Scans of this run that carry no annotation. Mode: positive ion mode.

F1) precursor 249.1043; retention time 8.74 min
dominant (over 50%)	139.0014 156.8887 157.0469
major (15 to 50%)	56.9645 70.9811 110.0289 115.0384 126.9419 129.0157 160.9910 168.9010 181.9240 182.9344 184.8785 185.0438 185.0593 198.9281 212.9437 214.9096 216.9366 249.1043
minor (4 to 15%)	231.9544

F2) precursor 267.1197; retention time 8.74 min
dominant (over 50%)	216.9385
major (15 to 50%)	84.9577 136.9275 142.9824 149.0218 161.0427 201.8572 209.0762 221.1143 234.9641 249.1483
minor (4 to 15%)	85.0270 134.9440 158.0533 186.9374 188.9667 190.9408 193.0862 220.8809 235.9451 250.1089 267.1201

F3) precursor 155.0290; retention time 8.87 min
dominant (over 50%)	123.0030 155.0287
major (15 to 50%)	122.9293
minor (4 to 15%)	95.0079 99.0434
trace (up to 4%)	95.0829 97.0666 113.0369 118.9173 131.9506 137.0073

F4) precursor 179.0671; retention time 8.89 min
dominant (over 50%)	56.9412 84.9613 100.9311 101.0068 109.0631 116.9932 118.0712 118.9438 128.9630 131.0081 147.0450
major (15 to 50%)	68.9808 94.9960 103.0156 117.0249 133.0220 133.0649 133.9862 135.0418 147.0040 147.1819 160.9839

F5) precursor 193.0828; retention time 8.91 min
dominant (over 50%)	84.9589 131.0075
major (15 to 50%)	56.9639 85.0112 96.9839 102.9938 104.9942 121.0035 132.9842 144.9417 148.9515 161.0188 174.9707 174.9961 176.0338 193.0822
minor (4 to 15%)	78.9829 103.0089 107.0478 109.0637 128.9988 154.9730

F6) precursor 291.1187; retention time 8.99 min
dominant (over 50%)	291.1204
major (15 to 50%)	82.9792 95.0847 99.0816 180.8648 195.9463 208.1808 213.0375 214.8687 226.9017 226.9320 240.8799 246.9406 258.9841
minor (4 to 15%)	72.0793 84.9582 175.0346 186.8980 203.1075 205.9110 245.1146 254.9366

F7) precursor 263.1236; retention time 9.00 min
dominant (over 50%)	263.1266
major (15 to 50%)	84.9590 212.9484
minor (4 to 15%)	61.0374 122.0978 124.9895 134.9430 136.9875 142.9764 156.8885 166.9693 167.0343 173.0498 174.9669 180.9362 189.0057 198.9354 213.0422 219.9140 226.9007 226.9590 230.8911

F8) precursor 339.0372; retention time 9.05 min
dominant (over 50%)	249.0055
major (15 to 50%)	204.9802
minor (4 to 15%)	67.0520 80.9474 123.0366 160.9910 193.0489 206.1143 238.9741 263.0093 265.0472 267.0133 275.0030 275.0611 279.1113 288.9083 289.8887 300.8723 302.8817 321.0933 321.1257 321.1623

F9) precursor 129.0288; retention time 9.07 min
dominant (over 50%)	97.0040
major (15 to 50%)	56.9406 84.9601 100.9299
minor (4 to 15%)	55.0529 56.9649 68.9821 69.0706 72.9358 76.9973 79.0106 79.9801 98.9755 109.0234
trace (up to 4%)	83.0083

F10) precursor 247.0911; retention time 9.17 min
dominant (over 50%)	247.0899
major (15 to 50%)	107.0307 129.0224 186.8650
minor (4 to 15%)	136.9312 140.9166 169.9128 170.9274 170.9427 173.0464 178.9743 183.0256 192.9597 196.9399 196.9859 197.0478 200.9992 203.0977 203.9133 210.9971 214.9144 228.9306

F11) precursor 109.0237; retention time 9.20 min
dominant (over 50%)	79.0132 109.0226
major (15 to 50%)	76.9268 95.0087
minor (4 to 15%)	81.0717 84.9594 90.9758 107.0100
trace (up to 4%)	76.9967 79.0440

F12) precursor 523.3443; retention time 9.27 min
dominant (over 50%)	523.3431
major (15 to 50%)	491.3155
trace (up to 4%)	55.0164 165.0894 177.0310 259.0486 261.1045 263.9646 300.8716 314.1179 410.1895 429.8430 439.8844 446.8522 447.1646 457.8460 471.9460 487.0611 487.1275 489.5580 491.1162 492.3185

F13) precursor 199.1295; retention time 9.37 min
dominant (over 50%)	166.9577 199.1312
major (15 to 50%)	84.9587 100.1071 102.9444 120.9526 125.0919 137.0356 147.9313 150.9611 166.9930 171.0433 180.9185 180.9736
minor (4 to 15%)	83.0799 95.0062 121.1008 138.9185 140.9860 152.9475 154.9905 181.0548

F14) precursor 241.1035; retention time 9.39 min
dominant (over 50%)	141.0512 241.1049
major (15 to 50%)	100.0908 100.1095 123.0372
minor (4 to 15%)	81.0666 84.9563 101.1143 141.0920 158.9965 166.8872 172.9309 178.1099 195.0371 205.0485 208.9473
trace (up to 4%)	178.1284 214.8363

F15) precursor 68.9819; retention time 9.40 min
dominant (over 50%)	68.9814
trace (up to 4%)	69.0215

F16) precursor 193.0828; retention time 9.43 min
dominant (over 50%)	84.9583 131.0076 161.0178 165.9538
major (15 to 50%)	103.0104 114.9699 116.9826 123.9118 128.9348 130.9489 133.0181 133.9091 142.9460 160.9892 175.0441
minor (4 to 15%)	58.0643 100.9321 104.9881 114.9515 130.1261 148.1125 175.9200

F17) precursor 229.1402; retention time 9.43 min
dominant (over 50%)	229.1413
major (15 to 50%)	84.9576 109.0991 150.9490 183.0695
minor (4 to 15%)	56.9642 95.0141 96.9978 108.9983 111.0117 111.0444 123.0746 131.0099 134.0707 134.9384 148.9694 152.8655 165.0553 192.9462 210.9590 214.9893
trace (up to 4%)	165.0253

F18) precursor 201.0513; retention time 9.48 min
dominant (over 50%)	136.9302
major (15 to 50%)	84.9587 139.9820
minor (4 to 15%)	74.9310 87.1003 97.0641 109.0645 118.9212 120.9750 123.0832 157.9218 162.9658 168.9571 170.9043
trace (up to 4%)	138.1079 158.1231 166.9913

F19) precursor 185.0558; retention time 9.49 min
dominant (over 50%)	122.9682 136.9821
major (15 to 50%)	82.9793 85.0297 88.0116 88.9510 109.1007 120.9488 134.0247 135.0193 166.9932
minor (4 to 15%)	67.0524 83.0451 85.0633 93.0654 97.0666 102.9428 106.9728 118.9730 152.9771 153.1881 157.0837

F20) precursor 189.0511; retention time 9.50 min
dominant (over 50%)	84.9585 119.0078 152.9772
major (15 to 50%)	56.0570 71.0469 72.0787 109.0963 116.9858 124.9629 125.0412 130.9807 136.9340 138.9612 143.0380 144.9360 159.0618 171.1208
minor (4 to 15%)	55.0538 119.0671 127.0018 142.9769 159.0858

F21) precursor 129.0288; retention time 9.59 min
dominant (over 50%)	129.0296
major (15 to 50%)	97.0024 100.9323
minor (4 to 15%)	72.9347 84.9599 104.0362 109.0212
trace (up to 4%)	73.0452 83.0106 97.9419 100.9910 127.0345

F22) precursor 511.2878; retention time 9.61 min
dominant (over 50%)	475.3100 511.2874
minor (4 to 15%)	349.0690 382.2502 391.2561 405.3952 476.3095 491.2878
trace (up to 4%)	81.0330 120.9104 156.0724 207.1442 209.0739 244.1227 250.1449 315.1916 317.1858 418.9056 453.3413 465.8216 475.4390 493.0594

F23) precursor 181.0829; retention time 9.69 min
dominant (over 50%)	84.9580
major (15 to 50%)	116.9751 119.9266
minor (4 to 15%)	74.9281 85.0622 88.9515 116.9298 121.0055 130.9903 133.0275 134.9406 136.0732 136.9871 150.0943 150.9684 162.9389 163.0156
trace (up to 4%)	84.9913

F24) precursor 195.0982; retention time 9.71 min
dominant (over 50%)	84.9588
minor (4 to 15%)	55.9322 70.9812 77.0358 84.9885 86.9535 95.0881 116.9809 118.9425 142.9476 147.0202 148.9553 150.8717 163.0189 176.9112 177.0269 185.2292
trace (up to 4%)	111.0076 145.0076 162.9336 164.9722 177.0449

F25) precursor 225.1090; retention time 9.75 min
dominant (over 50%)	84.9592 160.9546 160.9895 183.0901 192.9371 199.9135
major (15 to 50%)	71.0116 71.0460 73.0637 85.9603 97.0609 98.0972 106.9726 121.0630 166.0614 166.9294 174.9635 178.9504 188.9332 206.8965 207.0955 225.1092

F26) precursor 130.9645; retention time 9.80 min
dominant (over 50%)	84.9596 130.9639
minor (4 to 15%)	86.9727 98.9808 102.9422 114.9727
trace (up to 4%)	84.9944 100.9432

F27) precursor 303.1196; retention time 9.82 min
dominant (over 50%)	252.9059 303.1199
major (15 to 50%)	84.0808 153.0857 169.0455 202.1314 240.8781 266.9203 270.9129 284.8842 284.9215 285.1069
minor (4 to 15%)	80.9978 198.9379 213.0434 220.8702 224.9100 239.0596 243.0836 252.8842 254.9083 258.0537

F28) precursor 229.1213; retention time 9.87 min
dominant (over 50%)	229.1234
major (15 to 50%)	85.0398 112.9910 147.1124 152.0297 183.0581 212.8344
minor (4 to 15%)	74.9295 196.9882 197.0809
trace (up to 4%)	197.0955

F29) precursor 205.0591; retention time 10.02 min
dominant (over 50%)	187.0005 205.0592
major (15 to 50%)	172.9825
minor (4 to 15%)	142.9786 154.9740 158.9672 172.9357 181.8789 188.9623
trace (up to 4%)	62.9500 126.9685 173.9787 184.8328

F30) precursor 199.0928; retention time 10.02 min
dominant (over 50%)	116.9306 137.0323 150.9613 166.9465
major (15 to 50%)	72.0444 84.9599 87.0517 97.0373 98.0971 120.9542 136.9125 138.9627 152.9006 156.1368 163.0229 167.1159
minor (4 to 15%)	88.9513 116.9607 116.9737 126.9640
trace (up to 4%)	137.0762 166.9837

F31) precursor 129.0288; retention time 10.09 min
dominant (over 50%)	97.0045
major (15 to 50%)	56.9423 57.0686 79.0124 83.0080 84.9583
minor (4 to 15%)	55.9339 59.0059 68.9815 76.9981 82.9352 83.0462 94.9839 107.0051 109.0242
trace (up to 4%)	72.9351 83.0556 95.0045 100.9321 100.9532

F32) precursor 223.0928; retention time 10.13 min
dominant (over 50%)	119.0832 130.9613 149.0178 176.9990 191.1031 223.0954
major (15 to 50%)	84.9619 132.9595 172.9308 172.9900 205.0595
minor (4 to 15%)	130.9821 158.9598 166.9756 190.9432 205.0885
trace (up to 4%)	131.0014

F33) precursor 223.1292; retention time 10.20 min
dominant (over 50%)	191.1021 223.1311
major (15 to 50%)	119.0144 132.8984 160.9537 170.9361 190.9393 191.0781 196.9088 204.9810
minor (4 to 15%)	105.0298 126.9677 151.1519 153.0204 161.0328 162.9793 172.9306 177.0279 177.9904 190.9623 194.8722 218.8644

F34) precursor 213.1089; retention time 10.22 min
dominant (over 50%)	84.9596 163.0145 213.1099
major (15 to 50%)	88.9784 103.0040 112.9862 114.9963 133.9097 134.9395 137.0916 147.0215 151.9160 151.9992 153.0942 154.9674 177.0311
minor (4 to 15%)	132.8976 150.9595 151.1860 154.9864 168.9324 195.0954

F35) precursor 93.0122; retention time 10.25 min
dominant (over 50%)	93.0122
major (15 to 50%)	75.0014
minor (4 to 15%)	91.0506
trace (up to 4%)	61.0284 90.9933

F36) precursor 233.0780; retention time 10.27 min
dominant (over 50%)	233.0785
major (15 to 50%)	84.9588 169.9388 200.9612
minor (4 to 15%)	200.9480 214.8777

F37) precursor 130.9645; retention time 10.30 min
dominant (over 50%)	84.9586 130.9638
major (15 to 50%)	100.9289
minor (4 to 15%)	85.9305 86.9705 95.0481 102.9964 103.0359 115.0407
trace (up to 4%)	103.0554

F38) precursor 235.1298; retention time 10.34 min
dominant (over 50%)	235.1268
major (15 to 50%)	60.0431 88.9484 115.0055 145.0127 173.0291 187.1813 187.9005 191.0046 192.9369 216.9361 217.0182
minor (4 to 15%)	56.0471 74.9281 118.0837 128.0049 155.0873 167.0148 170.9309 181.0299 184.9608 189.9439

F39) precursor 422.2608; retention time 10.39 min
dominant (over 50%)	422.2606
major (15 to 50%)	405.7129
minor (4 to 15%)	145.0138 173.0693 195.0325 213.1032 224.1262 237.0733 247.0913 281.1343 335.1760 339.8880 344.9778 353.8915 359.0419 367.8541 386.8721 406.7061
trace (up to 4%)	273.1453 325.8487 365.9612 385.7937

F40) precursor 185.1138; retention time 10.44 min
dominant (over 50%)	122.9675 136.9857
major (15 to 50%)	107.0887 123.0216 125.0940 134.8922 135.0178 137.0343 152.9779 154.9143 162.9041 166.9953
minor (4 to 15%)	58.9617 88.9494 95.0300 120.8792 120.9523 121.0027 122.0684 124.9560 139.9228 185.1152

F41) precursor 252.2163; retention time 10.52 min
dominant (over 50%)	84.9598 85.9460 183.9038 206.9698 215.9452
major (15 to 50%)	87.0442 107.0073 110.0569 125.9520 136.0593 167.1038 176.0521 176.9588 196.0625 201.9252 214.9434 216.9392 220.9698 224.9099 233.9489
minor (4 to 15%)	197.9112 218.9669

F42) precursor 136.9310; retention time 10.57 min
dominant (over 50%)	136.9304
major (15 to 50%)	101.0100
minor (4 to 15%)	92.9610 105.0296 106.9549 108.9245 118.9563 119.0082 120.9976 126.9921 134.9338
trace (up to 4%)	101.0400 103.9853 106.9976 121.0201

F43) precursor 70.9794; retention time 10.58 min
dominant (over 50%)	71.0484
major (15 to 50%)	70.9796
trace (up to 4%)	71.0812

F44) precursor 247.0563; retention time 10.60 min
dominant (over 50%)	58.0653 170.9278 193.1175 196.9860 220.8944
major (15 to 50%)	75.8797 86.0899 163.9675 170.9931 182.9611 197.0708 201.0771 214.9640 215.0164
minor (4 to 15%)	160.9354 189.0199 238.8144

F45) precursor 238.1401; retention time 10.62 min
dominant (over 50%)	238.1399
major (15 to 50%)	133.9244 160.9380 162.8950 182.8702
minor (4 to 15%)	55.0514 84.9604 119.0516 159.1049 161.9422 188.9074 220.9044
trace (up to 4%)	133.9685 160.9662 160.9843 182.9424 202.9093 220.9508

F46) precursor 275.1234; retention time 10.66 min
dominant (over 50%)	275.1225
major (15 to 50%)	81.0683 84.9576 168.9253 214.9165 220.9530 224.9038 229.0723 229.1143 230.9480
minor (4 to 15%)	108.0428 145.0054 153.0189 178.8780 192.9377 197.0471 198.0889 210.1436 210.9086 211.0627 212.0693 269.2360

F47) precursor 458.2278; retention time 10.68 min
dominant (over 50%)	458.2265
major (15 to 50%)	233.0690 277.0941 436.2103
minor (4 to 15%)	89.0579 141.0904 189.0385 196.0982 259.9531 278.0888 280.9032 338.1425 344.8718 348.1623 348.6551 383.1808 392.1786 407.8768 414.1941 414.6965 427.0251 437.2181

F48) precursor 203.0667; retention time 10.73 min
dominant (over 50%)	152.9794
major (15 to 50%)	84.9600 136.9819 145.0092 159.1107 166.9946 203.0688
minor (4 to 15%)	67.0519 108.0450 113.0038 122.9656 127.0033 127.0355 138.9593 143.9792 144.9121 154.9523 170.9881 174.9651 185.0043
trace (up to 4%)	125.8357 157.0097

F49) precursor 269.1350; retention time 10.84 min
dominant (over 50%)	269.1349
major (15 to 50%)	57.0317 60.0437 172.9893 204.8843 218.9322
minor (4 to 15%)	155.0713 180.9653 190.9408 192.0880 192.9371 193.1237 197.1094 210.9927 214.9384 219.9342 230.9640 237.0348 249.1507 250.9228 250.9952
trace (up to 4%)	149.1293

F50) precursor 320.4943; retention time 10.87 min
dominant (over 50%)	166.0909 256.8611 271.0125 301.9961 302.8880 310.8503
major (15 to 50%)	136.9909 245.9932 287.9276 315.1638
minor (4 to 15%)	302.9187 306.2118 318.6736

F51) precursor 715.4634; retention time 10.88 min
dominant (over 50%)	715.4672
minor (4 to 15%)	588.9189 598.5934 626.6654 670.3494 690.1330 696.5757 700.8912 705.4666 705.9366 708.6796 709.2639 709.4547 711.3615 712.2995 712.7463 712.8777 713.0889 713.1875 713.5234 713.6783 713.7856

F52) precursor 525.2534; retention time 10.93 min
dominant (over 50%)	525.2532
major (15 to 50%)	502.2515
minor (4 to 15%)	502.7507
trace (up to 4%)	503.2530 515.2338

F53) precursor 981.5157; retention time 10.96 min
dominant (over 50%)	981.5170
minor (4 to 15%)	929.8527 979.0798 979.1911 979.6814
trace (up to 4%)	524.1794 623.5745 771.4621 782.1649 929.9933 973.6961 977.2228 978.3339 978.3738 978.8508 979.7662 979.8099 979.8661 979.9356 980.0110

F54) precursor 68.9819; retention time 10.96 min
dominant (over 50%)	68.9524 68.9799
trace (up to 4%)	69.0038

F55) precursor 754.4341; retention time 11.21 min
dominant (over 50%)	754.4318
minor (4 to 15%)	79.0526 564.7526 700.1124 707.4045 717.7823 735.0875 744.4518 751.5333 751.7775 752.5966
trace (up to 4%)	82.0743 333.1691 492.2915 524.6401 567.0805 637.3460 717.4444 722.4697 751.4506 752.2224 752.8746

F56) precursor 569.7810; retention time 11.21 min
dominant (over 50%)	546.2766 546.7783
major (15 to 50%)	233.0697 547.2799
minor (4 to 15%)	189.0418 277.0943 321.1184 471.2372 502.2494 524.2625 524.7672 525.2665 547.7823
trace (up to 4%)	259.0828 338.7092 428.2199 436.2086 449.2180 458.7185 480.2327 480.7254 547.3461

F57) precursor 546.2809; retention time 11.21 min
dominant (over 50%)	546.2802
trace (up to 4%)	262.8087 319.7740 492.6825 516.8120 523.7571 537.7089

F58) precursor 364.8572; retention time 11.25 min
dominant (over 50%)	364.8556
major (15 to 50%)	218.0954
minor (4 to 15%)	67.0142 89.0605 144.0695 233.0667 240.1099 262.1234 284.1395 303.1115 321.1204
trace (up to 4%)	81.0710 145.0199 177.1114 190.0426 227.1027 271.1272 277.1050 292.1347 294.9250 315.0967 350.1669

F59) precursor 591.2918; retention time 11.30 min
dominant (over 50%)	568.2906 568.7910
major (15 to 50%)	546.2759
minor (4 to 15%)	189.0420 233.0677 277.0944 546.7742 569.2883
trace (up to 4%)	81.0320 83.0497 321.1207 480.2376 524.2587 524.7615

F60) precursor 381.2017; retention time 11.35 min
dominant (over 50%)	73.0663 89.0568 111.0411 145.0637 175.0521 243.1150
major (15 to 50%)	67.0146 107.0077 111.0578 131.0699 133.0848 144.0706 155.0602 195.0588 217.0898 233.0692 233.1144 239.0864 285.0984 326.8446 362.9523 366.1877

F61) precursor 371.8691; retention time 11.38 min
dominant (over 50%)	89.0586
major (15 to 50%)	102.0415 130.0455 131.0581 152.0615 277.0948
minor (4 to 15%)	67.0145 86.0171 86.0976 90.0644 133.0848 144.0762 166.0772 174.0688 196.0823 210.1077 249.1142 274.8036 306.1488 316.1531 350.1683 358.1670

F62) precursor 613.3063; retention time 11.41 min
dominant (over 50%)	613.3062
major (15 to 50%)	590.3020
minor (4 to 15%)	590.8024
trace (up to 4%)	393.2381 502.7208 581.8068 590.3812 590.5283 590.9173 591.3008 591.3234 598.9941 606.7099 606.8098

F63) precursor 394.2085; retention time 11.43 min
dominant (over 50%)	394.2081
trace (up to 4%)	166.0917 314.6866 376.0947 387.8700 389.2107

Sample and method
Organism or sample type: Mus musculus
Acquired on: 6545 Q-TOF LC/MS
Material: bronchoalveolar lavage fluid
Health: ARDS model
Extract: chloroform-methanol-water (1:3:1)
Treatment: sham (no EV treatment)
Latitude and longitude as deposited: 40.00 N, 83.02 W
Data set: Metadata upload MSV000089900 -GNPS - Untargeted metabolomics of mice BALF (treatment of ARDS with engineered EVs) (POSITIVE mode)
